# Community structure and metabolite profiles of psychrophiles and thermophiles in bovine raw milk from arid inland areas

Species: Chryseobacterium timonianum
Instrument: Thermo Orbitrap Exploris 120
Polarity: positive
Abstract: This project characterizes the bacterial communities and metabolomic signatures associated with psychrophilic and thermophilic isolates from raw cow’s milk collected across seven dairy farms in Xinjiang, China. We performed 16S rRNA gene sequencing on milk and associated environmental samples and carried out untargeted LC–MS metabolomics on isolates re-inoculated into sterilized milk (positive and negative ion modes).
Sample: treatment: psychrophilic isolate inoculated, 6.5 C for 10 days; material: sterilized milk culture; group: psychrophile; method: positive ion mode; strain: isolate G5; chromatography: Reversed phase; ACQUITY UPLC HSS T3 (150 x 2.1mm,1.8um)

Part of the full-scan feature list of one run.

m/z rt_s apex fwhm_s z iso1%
187.9604 76 4.5e4 65 - -
112.0181 76 2.5e5 13 - -
110.5220 76 7.5e4 9 - -
346.2230 76 6.4e4 4 1 19
258.8869 76 5.1e4 43 - -
102.0131 76 4.8e4 3 - -
133.0862 76 3.5e4 4 - -
240.1809 76 7.4e4 3 - -
217.9988 76 4.0e4 52 - -
135.9455 77 4.5e4 53 - -
159.9651 78 1.1e5 132 - -
166.0865 78 1.0e5 4 - -
102.0130 78 4.5e4 1 - -
125.9864 79 1.6e5 12 - -
154.9672 79 1.5e5 173 - -
159.9619 79 7.5e4 64 - -
394.1350 79 6.4e4 13 1 19
487.3652 80 3.7e4 4 - -
184.9612 80 7.3e4 69 - -
521.3360 81 1.8e5 4 1 33
184.1699 81 8.5e4 3 - -
376.1246 81 3.7e4 10 - -
156.9663 81 2.5e5 113 - -
163.9406 81 7.4e4 68 - -
102.0916 81 5.4e4 5 - -
208.1335 81 4.2e4 9 - -
130.0081 81 1.6e5 97 - -
160.9658 81 3.7e4 25 - -
108.0810 82 4.6e4 3 - -
265.1964 82 1.4e5 6 2 35
114.9653 82 5.9e4 29 - -
111.9685 82 1.6e5 32 - -
165.1126 83 4.9e4 4 - -
187.0944 83 1.6e5 4 1 8
148.0188 84 8.4e4 149 - -
119.0138 84 3.9e4 15 - -
300.1993 85 8.2e4 19 - -
120.0238 85 1.2e5 10 - -
236.9392 86 5.3e4 62 - -
102.0131 86 4.6e4 10 - -
